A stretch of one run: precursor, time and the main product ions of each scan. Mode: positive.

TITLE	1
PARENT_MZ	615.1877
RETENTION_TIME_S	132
No.;m/z (Th);abundance
1;149.050;4
2;149.104;4
3;163.032;4
4;168.062;3
5;179.005;4
6;209.131;4
7;227.928;4
8;233.079;3
9;239.015;3
10;263.087;3
11;263.114;3
12;291.168;4
13;292.161;3
14;299.057;4
15;299.146;6
16;300.145;3
17;301.074;14
18;329.090;4
19;336.981;3
20;337.104;100
21;338.108;18
22;353.055;6
23;365.146;6
24;399.113;3
25;407.055;3
26;433.067;3
27;451.114;3
28;455.033;4
29;455.941;3
30;499.915;3
31;516.661;3
32;521.596;4
33;527.375;7
34;538.015;3
35;602.978;3
36;612.162;4

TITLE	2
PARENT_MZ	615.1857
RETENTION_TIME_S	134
No.;m/z (Th);abundance
1;149.061;3
2;251.091;2
3;301.072;10
4;318.134;2
5;337.104;100
6;338.110;12
7;339.045;4
8;550.691;2

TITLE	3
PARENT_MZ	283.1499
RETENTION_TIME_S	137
No.;m/z (Th);abundance
1;85.063;6
2;105.031;4
3;107.086;5
4;111.066;5
5;116.067;4
6;120.083;5
7;137.128;4
8;139.064;4
9;140.044;4
10;141.085;4
11;148.991;4
12;149.054;5
13;177.117;4
14;182.080;4
15;195.146;7
16;211.098;4
17;212.102;4
18;212.128;5
19;213.940;5
20;221.162;6
21;232.104;6
22;232.977;4
23;236.081;9
24;240.045;5
25;240.147;5
26;243.150;11
27;258.920;5
28;260.034;4
29;264.122;6
30;265.113;4
31;265.147;4
32;267.053;5
33;270.124;9
34;279.954;4
35;281.134;13
36;283.153;100

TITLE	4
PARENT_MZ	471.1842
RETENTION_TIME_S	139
No.;m/z (Th);abundance
1;101.058;8
2;114.051;7
3;126.035;6
4;165.992;7
5;166.047;8
6;174.074;8
7;181.053;7
8;193.082;9
9;194.085;11
10;194.985;7
11;201.011;10
12;203.050;8
13;208.065;8
14;209.069;9
15;239.107;8
16;243.103;9
17;252.070;11
18;261.109;12
19;262.080;7
20;267.049;7
21;280.128;8
22;285.048;8
23;322.130;9
24;341.034;9
25;347.688;10
26;357.072;7
27;364.222;7
28;417.114;8
29;420.102;7
30;428.152;10
31;429.195;8
32;462.229;7
33;465.125;9
34;468.675;7
35;469.231;18
36;471.185;100

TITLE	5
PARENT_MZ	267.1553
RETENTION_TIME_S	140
No.;m/z (Th);abundance
1;85.066;6
2;97.049;9
3;105.032;19
4;108.044;8
5;121.081;9
6;125.980;6
7;140.056;7
8;150.990;8
9;154.913;5
10;161.103;6
11;166.022;6
12;168.071;8
13;170.062;6
14;171.114;6
15;177.047;12
16;177.120;8
17;186.124;14
18;187.112;6
19;189.118;7
20;192.027;7
21;192.997;7
22;195.060;7
23;199.003;6
24;204.104;7
25;205.017;6
26;215.020;6
27;222.119;6
28;224.091;6
29;231.138;7
30;233.118;6
31;249.109;20
32;249.162;6
33;250.113;8
34;252.166;6
35;265.144;7
36;267.158;100

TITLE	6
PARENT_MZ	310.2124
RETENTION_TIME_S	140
No.;m/z (Th);abundance
1;89.056;10
2;97.072;8
3;109.088;8
4;111.081;8
5;119.087;8
6;121.096;8
7;123.043;11
8;145.134;8
9;149.057;8
10;150.060;11
11;154.081;9
12;160.045;8
13;163.120;9
14;174.126;8
15;179.073;9
16;181.120;10
17;189.090;12
18;195.104;8
19;197.016;9
20;202.124;9
21;204.917;8
22;219.071;8
23;238.173;8
24;239.171;12
25;251.173;17
26;252.180;16
27;267.093;10
28;272.162;9
29;275.074;9
30;286.069;8
31;289.074;9
32;292.140;8
33;300.112;10
34;302.175;9
35;306.043;10
36;310.210;100

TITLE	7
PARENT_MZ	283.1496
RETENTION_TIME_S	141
No.;m/z (Th);abundance
1;95.049;4
2;105.069;4
3;135.113;5
4;138.055;3
5;143.092;5
6;149.102;4
7;149.123;4
8;151.071;4
9;152.055;3
10;158.022;3
11;158.051;3
12;165.085;4
13;167.141;3
14;169.094;4
15;176.068;4
16;177.127;3
17;187.051;5
18;193.125;3
19;196.095;3
20;201.094;4
21;205.077;6
22;205.166;4
23;207.085;4
24;221.048;5
25;239.133;3
26;240.150;4
27;249.095;3
28;253.078;4
29;264.168;4
30;265.146;10
31;268.074;3
32;269.299;3
33;273.147;5
34;276.888;5
35;281.127;5
36;283.152;100

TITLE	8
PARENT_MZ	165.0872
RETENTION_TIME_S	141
No.;m/z (Th);abundance
1;84.957;4
2;93.017;5
3;100.986;5
4;105.033;10
5;106.037;4
6;121.063;6
7;123.060;4
8;123.081;5
9;133.070;5
10;139.038;4
11;147.040;5
12;147.991;3
13;149.173;3
14;155.134;4
15;162.004;4
16;163.027;6
17;163.096;5
18;165.087;100

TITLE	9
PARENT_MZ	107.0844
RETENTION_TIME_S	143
No.;m/z (Th);abundance
1;77.033;6
2;79.057;12
3;91.053;7
4;93.017;9
5;105.072;20
6;107.084;100

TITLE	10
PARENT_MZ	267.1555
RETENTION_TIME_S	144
No.;m/z (Th);abundance
1;84.958;5
2;115.050;6
3;120.973;3
4;135.041;5
5;137.101;4
6;145.936;7
7;147.043;5
8;171.004;8
9;174.089;4
10;181.090;7
11;187.026;8
12;191.106;6
13;192.145;8
14;196.085;7
15;203.154;5
16;209.099;4
17;211.074;6
18;213.019;5
19;215.024;9
20;220.069;4
21;227.053;11
22;238.149;4
23;239.078;8
24;245.073;8
25;249.144;4
26;250.156;8
27;256.111;6
28;256.986;7
29;264.117;4
30;267.156;100

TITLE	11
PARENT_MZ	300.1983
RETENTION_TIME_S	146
No.;m/z (Th);abundance
1;98.976;8
2;102.066;13
3;102.090;37
4;103.143;9
5;114.091;12
6;117.090;8
7;123.115;30
8;128.105;9
9;131.115;9
10;136.100;9
11;145.050;15
12;149.060;9
13;157.079;7
14;163.080;17
15;165.116;9
16;173.122;7
17;174.084;9
18;185.011;8
19;187.108;14
20;187.176;9
21;192.863;7
22;193.033;8
23;193.139;100
24;202.107;30
25;210.116;8
26;216.124;15
27;231.880;10
28;233.049;10
29;239.128;9
30;250.152;8
31;255.160;7
32;259.169;7
33;262.158;8
34;283.030;7
35;298.172;8
36;300.200;98

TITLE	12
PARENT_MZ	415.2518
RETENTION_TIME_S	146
No.;m/z (Th);abundance
1;81.067;24
2;89.041;20
3;89.058;55
4;111.075;11
5;119.007;10
6;123.114;44
7;132.068;11
8;133.086;100
9;134.090;17
10;137.097;11
11;145.046;10
12;149.038;12
13;149.060;28
14;177.110;35
15;202.106;67
16;203.111;14
17;216.122;44
18;223.026;14
19;225.146;13
20;233.082;10
21;246.966;10
22;251.135;11
23;267.086;11
24;309.052;11
25;309.665;12
26;317.968;10
27;330.106;11
28;335.189;12
29;340.080;10
30;344.050;10
31;354.864;10
32;355.335;18
33;376.959;13
34;408.470;19
35;413.168;11
36;415.256;89

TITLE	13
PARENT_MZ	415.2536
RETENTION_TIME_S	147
No.;m/z (Th);abundance
1;81.071;7
2;89.059;82
3;107.011;7
4;133.088;96
5;134.087;10
6;145.051;14
7;162.068;6
8;177.110;28
9;199.056;9
10;202.106;61
11;203.108;11
12;207.050;7
13;216.122;12
14;221.139;12
15;235.042;6
16;239.065;9
17;239.146;17
18;243.104;6
19;253.200;9
20;275.034;11
21;276.063;9
22;284.185;9
23;286.160;7
24;294.148;11
25;301.040;8
26;304.074;7
27;315.120;7
28;327.211;7
29;334.081;9
30;348.107;8
31;353.001;8
32;355.137;9
33;382.196;8
34;395.215;9
35;413.238;7
36;415.255;100

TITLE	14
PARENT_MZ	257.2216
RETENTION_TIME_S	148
No.;m/z (Th);abundance
1;81.069;14
2;86.094;15
3;98.060;7
4;102.086;11
5;105.030;5
6;105.069;6
7;107.085;4
8;116.068;6
9;132.077;6
10;137.052;4
11;151.074;6
12;157.055;5
13;170.083;7
14;185.102;5
15;193.138;8
16;198.183;9
17;199.047;5
18;209.046;5
19;210.067;13
20;210.108;11
21;211.096;5
22;213.036;4
23;215.210;6
24;217.045;4
25;224.030;5
26;226.104;5
27;228.116;5
28;228.183;6
29;229.159;6
30;235.089;7
31;239.138;5
32;239.154;6
33;242.073;7
34;244.116;5
35;245.103;5
36;257.221;100

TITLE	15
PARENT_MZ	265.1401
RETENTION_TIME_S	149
No.;m/z (Th);abundance
1;105.032;18
2;113.092;4
3;114.088;4
4;117.060;4
5;122.072;5
6;131.046;4
7;133.060;4
8;147.038;4
9;149.059;4
10;173.057;4
11;179.002;4
12;189.085;4
13;195.146;4
14;200.087;6
15;202.110;5
16;205.036;9
17;207.020;5
18;207.057;9
19;207.099;31
20;208.111;6
21;215.025;4
22;219.058;4
23;227.029;4
24;228.166;4
25;230.012;4
26;231.052;10
27;232.129;4
28;233.118;5
29;241.085;6
30;247.094;4
31;249.042;5
32;249.065;4
33;249.091;4
34;249.151;7
35;259.083;5
36;265.142;100

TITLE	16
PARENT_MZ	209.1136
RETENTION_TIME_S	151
No.;m/z (Th);abundance
1;95.087;3
2;105.033;5
3;116.069;5
4;118.965;6
5;120.082;16
6;136.093;7
7;140.107;3
8;144.053;7
9;149.059;32
10;151.077;4
11;151.111;5
12;153.064;3
13;162.082;8
14;163.023;4
15;163.079;4
16;167.041;8
17;169.047;6
18;171.095;4
19;175.051;5
20;177.051;7
21;178.997;4
22;179.018;4
23;187.002;3
24;191.077;5
25;191.108;4
26;191.142;6
27;192.111;6
28;193.120;17
29;195.959;5
30;199.039;3
31;209.113;100

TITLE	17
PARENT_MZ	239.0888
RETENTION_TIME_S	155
No.;m/z (Th);abundance
1;83.047;4
2;95.052;6
3;99.042;6
4;105.034;9
5;109.064;7
6;113.105;8
7;121.067;6
8;127.078;4
9;155.004;8
10;163.045;7
11;163.074;18
12;163.137;7
13;164.075;14
14;168.105;6
15;170.918;8
16;174.970;6
17;176.092;5
18;197.030;9
19;198.119;5
20;209.026;6
21;216.007;5
22;220.187;4
23;221.164;7
24;223.108;5
25;232.166;8
26;235.094;5
27;239.090;100

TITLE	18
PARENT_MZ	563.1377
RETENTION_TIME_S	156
No.;m/z (Th);abundance
1;135.012;4
2;149.053;6
3;155.061;3
4;156.006;4
5;181.049;22
6;210.152;4
7;219.045;4
8;222.038;4
9;227.049;4
10;249.112;8
11;251.129;10
12;254.999;4
13;267.140;4
14;283.145;4
15;299.122;4
16;303.185;4
17;325.089;4
18;337.003;4
19;337.104;17
20;338.108;5
21;347.150;4
22;354.048;4
23;365.089;7
24;374.211;5
25;397.115;4
26;418.128;4
27;427.091;4
28;469.055;4
29;497.781;4
30;502.535;6
31;504.767;4
32;547.046;4
33;559.369;4
34;561.109;4
35;561.262;5
36;563.141;100

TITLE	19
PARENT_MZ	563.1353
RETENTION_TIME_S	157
No.;m/z (Th);abundance
1;98.978;9
2;175.084;10
3;181.049;16
4;182.850;9
5;197.088;9
6;203.031;9
7;221.045;11
8;221.084;9
9;224.121;16
10;249.071;20
11;251.127;30
12;258.061;11
13;265.145;19
14;271.081;10
15;277.133;13
16;291.124;18
17;315.049;9
18;321.122;13
19;324.046;12
20;337.105;96
21;338.114;13
22;346.944;9
23;354.174;9
24;365.089;17
25;365.142;9
26;372.125;12
27;373.093;9
28;407.082;9
29;407.116;15
30;450.101;8
31;476.064;12
32;496.719;9
33;531.221;9
34;543.308;9
35;561.237;12
36;563.142;100

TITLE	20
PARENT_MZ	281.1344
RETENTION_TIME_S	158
No.;m/z (Th);abundance
1;81.064;4
2;100.072;4
3;101.059;4
4;105.035;4
5;106.033;4
6;121.027;4
7;124.072;4
8;131.086;5
9;139.033;5
10;144.097;4
11;146.119;4
12;156.014;5
13;165.064;5
14;167.062;4
15;181.087;4
16;183.096;4
17;186.024;4
18;191.117;9
19;194.105;5
20;203.102;4
21;205.116;4
22;207.113;5
23;210.034;4
24;212.895;5
25;233.030;4
26;238.052;4
27;245.099;4
28;247.134;6
29;247.236;5
30;251.125;28
31;258.212;6
32;264.138;6
33;265.146;5
34;267.289;4
35;279.119;6
36;281.134;100

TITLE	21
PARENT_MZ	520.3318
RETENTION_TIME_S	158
No.;m/z (Th);abundance
1;89.059;63
2;114.069;19
3;121.099;14
4;133.085;92
5;164.958;12
6;165.052;13
7;167.201;13
8;172.946;12
9;177.113;35
10;185.049;20
11;189.093;13
12;191.021;12
13;192.893;14
14;219.106;17
15;231.048;13
16;261.101;13
17;263.065;14
18;283.082;22
19;283.152;17
20;284.164;14
21;288.144;13
22;291.114;19
23;309.144;13
24;313.103;12
25;323.100;17
26;331.159;12
27;337.100;25
28;453.260;18
29;463.159;26
30;487.115;13
31;498.507;19
32;503.306;100
33;504.310;14
34;518.242;33
35;518.294;23
36;520.339;77

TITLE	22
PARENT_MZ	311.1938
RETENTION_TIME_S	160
No.;m/z (Th);abundance
1;98.094;5
2;99.042;7
3;102.089;5
4;107.083;5
5;113.083;7
6;127.081;8
7;138.017;5
8;144.006;5
9;149.060;19
10;151.039;10
11;155.061;5
12;160.097;7
13;165.102;5
14;165.137;10
15;173.104;5
16;179.121;6
17;193.134;7
18;202.160;6
19;207.137;5
20;207.164;9
21;211.148;8
22;230.048;6
23;239.101;5
24;246.126;6
25;249.083;5
26;252.151;5
27;261.151;8
28;262.101;7
29;269.793;5
30;284.030;6
31;291.204;6
32;293.187;18
33;294.188;7
34;295.206;9
35;309.232;8
36;311.198;100

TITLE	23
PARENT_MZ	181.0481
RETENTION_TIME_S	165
No.;m/z (Th);abundance
1;91.048;10
2;95.050;11
3;95.972;5
4;109.063;7
5;123.009;7
6;124.043;9
7;138.036;7
8;141.958;6
9;150.062;10
10;151.031;8
11;153.056;5
12;157.973;6
13;159.065;10
14;163.062;6
15;163.108;10
16;164.139;14
17;171.066;5
18;181.048;100

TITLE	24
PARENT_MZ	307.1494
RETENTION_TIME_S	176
No.;m/z (Th);abundance
1;91.025;6
2;107.082;7
3;114.952;5
4;120.078;6
5;132.957;6
6;135.032;6
7;140.068;6
8;143.071;6
9;157.989;6
10;162.122;6
11;165.076;11
12;167.060;7
13;171.067;8
14;184.096;9
15;209.051;7
16;217.124;6
17;218.053;9
18;219.108;6
19;227.035;6
20;233.018;6
21;237.089;7
22;243.048;8
23;243.110;6
24;248.979;7
25;255.118;7
26;265.154;6
27;270.082;8
28;280.150;6
29;294.093;7
30;297.105;8
31;298.325;10
32;300.108;6
33;300.158;7
34;305.133;11
35;305.218;7
36;307.150;100

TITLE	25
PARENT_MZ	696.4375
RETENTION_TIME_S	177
No.;m/z (Th);abundance
1;87.042;10
2;89.058;36
3;133.085;21
4;177.109;8
5;183.061;5
6;227.057;6
7;245.072;9
8;263.079;15
9;264.078;6
10;317.099;5
11;342.210;5
12;351.171;7
13;353.194;6
14;380.185;11
15;381.182;6
16;383.200;5
17;415.160;24
18;420.131;6
19;422.208;5
20;439.204;7
21;487.223;8
22;494.159;6
23;506.185;5
24;513.151;7
25;539.181;6
26;549.157;8
27;603.189;6
28;603.306;5
29;658.209;5
30;679.372;10
31;679.408;18
32;680.416;7
33;693.969;6
34;694.271;6
35;694.810;6
36;696.441;100

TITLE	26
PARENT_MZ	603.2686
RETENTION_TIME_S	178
No.;m/z (Th);abundance
1;181.051;3
2;227.059;14
3;228.063;3
4;245.070;32
5;246.073;4
6;263.079;31
7;264.085;2
8;365.137;2
9;414.183;2
10;415.082;3
11;415.163;100
12;416.165;22
13;417.165;5
14;433.173;3

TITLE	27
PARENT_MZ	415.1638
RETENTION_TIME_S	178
No.;m/z (Th);abundance
1;131.120;4
2;132.062;5
3;136.074;6
4;149.055;10
5;149.092;4
6;154.027;4
7;163.035;8
8;167.071;8
9;171.030;9
10;175.102;4
11;180.098;5
12;183.034;5
13;189.041;6
14;201.048;7
15;205.091;5
16;209.048;18
17;225.108;4
18;227.057;26
19;233.119;4
20;237.077;4
21;244.150;5
22;245.071;87
23;246.032;4
24;246.070;9
25;262.100;4
26;263.080;97
27;264.036;4
28;264.084;10
29;294.155;5
30;319.104;4
31;331.153;4
32;397.224;5
33;406.164;4
34;409.259;5
35;413.291;4
36;415.163;100

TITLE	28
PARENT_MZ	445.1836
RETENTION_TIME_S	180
No.;m/z (Th);abundance
1;119.116;4
2;133.064;3
3;151.072;4
4;164.085;5
5;170.989;4
6;173.136;5
7;175.045;4
8;178.086;4
9;179.082;5
10;186.126;4
11;211.101;5
12;218.201;5
13;227.089;5
14;233.067;5
15;261.092;6
16;282.968;4
17;291.168;4
18;317.140;5
19;317.176;4
20;321.107;4
21;334.173;4
22;345.161;4
23;352.091;4
24;359.149;4
25;359.652;4
26;384.069;4
27;385.137;4
28;393.223;5
29;414.700;6
30;424.191;4
31;427.667;5
32;442.274;5
33;443.136;5
34;443.225;9
35;443.284;4
36;445.185;100

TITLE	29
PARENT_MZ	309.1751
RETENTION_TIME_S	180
No.;m/z (Th);abundance
1;83.048;10
2;95.053;9
3;101.092;7
4;103.034;7
5;121.062;7
6;126.090;41
7;139.007;8
8;148.074;9
9;151.043;11
10;152.054;12
11;154.068;7
12;157.030;8
13;157.089;8
14;158.994;8
15;163.071;8
16;166.085;14
17;181.134;12
18;184.088;12
19;199.141;8
20;200.067;8
21;225.050;14
22;226.146;7
23;228.139;9
24;239.057;9
25;245.066;10
26;260.057;7
27;265.158;9
28;289.151;8
29;290.124;8
30;290.177;9
31;291.174;12
32;293.171;9
33;293.253;8
34;299.177;11
35;307.150;100
36;307.214;11

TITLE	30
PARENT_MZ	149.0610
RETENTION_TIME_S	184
No.;m/z (Th);abundance
1;105.031;39
2;121.097;2
3;124.016;2
4;129.968;1
5;133.987;2
6;144.069;1
7;149.059;100

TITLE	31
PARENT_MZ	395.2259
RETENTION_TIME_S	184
No.;m/z (Th);abundance
1;87.043;7
2;89.058;100
3;102.068;6
4;133.085;99
5;144.076;43
6;145.129;7
7;149.059;5
8;151.039;6
9;153.095;7
10;154.102;7
11;155.098;9
12;161.080;6
13;166.090;64
14;177.111;33
15;180.104;12
16;188.103;69
17;193.045;5
18;199.129;7
19;200.127;7
20;210.109;11
21;217.091;7
22;221.140;22
23;225.130;8
24;236.160;6
25;243.152;14
26;262.105;6
27;262.151;17
28;265.162;10
29;268.098;5
30;286.152;6
31;314.092;6
32;333.663;6
33;384.730;14
34;387.701;6
35;393.180;6
36;393.218;7

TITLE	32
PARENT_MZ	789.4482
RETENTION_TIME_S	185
No.;m/z (Th);abundance
1;133.064;5
2;170.077;5
3;212.142;7
4;229.075;5
5;241.119;6
6;261.087;5
7;324.098;6
8;329.143;6
9;333.100;5
10;335.092;6
11;348.186;5
12;351.084;5
13;363.175;7
14;367.210;7
15;370.720;5
16;391.364;5
17;393.013;5
18;471.162;6
19;473.213;6
20;492.065;5
21;496.701;6
22;513.112;5
23;516.578;7
24;531.265;5
25;536.412;9
26;542.200;6
27;553.308;5
28;554.022;6
29;585.028;6
30;621.101;5
31;644.486;5
32;656.158;6
33;663.309;6
34;745.414;6
35;758.159;6
36;789.449;100

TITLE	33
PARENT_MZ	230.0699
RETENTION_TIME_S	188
No.;m/z (Th);abundance
1;77.036;2
2;95.048;1
3;105.032;50
4;106.036;6
5;145.014;2
6;149.059;13
7;150.063;12
8;160.991;5
9;163.027;7
10;179.000;13
11;181.038;5
12;197.012;15
13;198.015;2
14;207.054;8
15;212.100;1
16;215.022;23
17;216.025;2
18;225.065;6
19;230.070;100

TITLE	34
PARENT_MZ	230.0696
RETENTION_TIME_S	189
No.;m/z (Th);abundance
1;77.036;2
2;95.047;2
3;105.032;48
4;106.035;8
5;117.001;1
6;119.002;1
7;137.013;1
8;145.016;2
9;149.059;17
10;150.062;11
11;160.990;6
12;163.027;7
13;179.000;10
14;181.037;3
15;197.012;20
16;198.014;2
17;207.052;5
18;212.100;4
19;215.022;22
20;216.025;2
21;225.063;7
22;230.070;100

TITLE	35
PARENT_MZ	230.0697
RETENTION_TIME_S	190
No.;m/z (Th);abundance
1;95.050;1
2;105.032;47
3;106.036;4
4;118.998;2
5;145.016;3
6;149.058;15
7;150.062;11
8;151.060;2
9;160.991;8
10;163.027;8
11;169.056;1
12;178.999;12
13;181.037;7
14;197.011;22
15;198.017;3
16;199.042;1
17;207.052;5
18;212.097;4
19;215.021;24
20;216.023;2
21;225.063;6
22;226.064;1
23;230.070;100

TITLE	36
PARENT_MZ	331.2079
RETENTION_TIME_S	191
No.;m/z (Th);abundance
1;105.030;3
2;149.059;100
3;150.064;5
4;226.104;3
5;230.066;5
6;249.087;2
7;282.084;2
8;301.294;2
9;329.145;6
10;329.193;7
11;331.210;98

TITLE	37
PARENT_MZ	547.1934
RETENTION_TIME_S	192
No.;m/z (Th);abundance
1;233.078;14
2;285.064;2
3;337.104;100
4;338.108;15

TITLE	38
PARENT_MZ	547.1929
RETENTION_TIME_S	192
No.;m/z (Th);abundance
1;233.080;14
2;337.054;2
3;337.105;100
4;338.108;20
5;339.111;2

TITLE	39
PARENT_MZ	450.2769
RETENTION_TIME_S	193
No.;m/z (Th);abundance
1;80.053;30
2;87.044;9
3;89.058;100
4;102.066;37
5;124.082;28
6;126.057;7
7;133.085;84
8;134.085;10
9;142.088;7
10;145.136;8
11;149.058;11
12;154.949;7
13;164.065;7
14;165.055;7
15;167.092;7
16;175.106;8
17;175.826;8
18;177.111;80
19;190.120;8
20;199.125;13
21;210.110;7
22;221.137;19
23;233.081;7
24;254.154;7
25;257.141;9
26;261.121;8
27;265.163;9
28;269.135;7
29;272.035;8
30;289.112;7
31;315.149;7
32;334.666;7
33;347.192;7
34;371.094;11
35;393.224;8
36;405.151;7

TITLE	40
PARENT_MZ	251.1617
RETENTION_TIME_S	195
No.;m/z (Th);abundance
1;83.081;8
2;106.035;9
3;119.082;6
4;121.028;11
5;127.110;7
6;130.971;8
7;133.973;13
8;135.093;14
9;144.104;10
10;159.119;9
11;162.046;6
12;162.126;6
13;163.069;7
14;164.107;8
15;165.009;6
16;171.015;7
17;172.122;9
18;181.053;7
19;185.072;6
20;185.120;6
21;190.057;9
22;191.138;9
23;197.004;6
24;205.043;6
25;209.169;8
26;213.051;7
27;225.054;8
28;233.114;7
29;233.160;7
30;235.127;7
31;251.161;100

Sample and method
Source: Homo sapiens
MS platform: maXis
Study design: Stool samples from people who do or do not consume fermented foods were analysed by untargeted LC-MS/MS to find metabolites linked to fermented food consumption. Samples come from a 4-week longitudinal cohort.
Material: feces
Data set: Danone fermentation study
MassIVE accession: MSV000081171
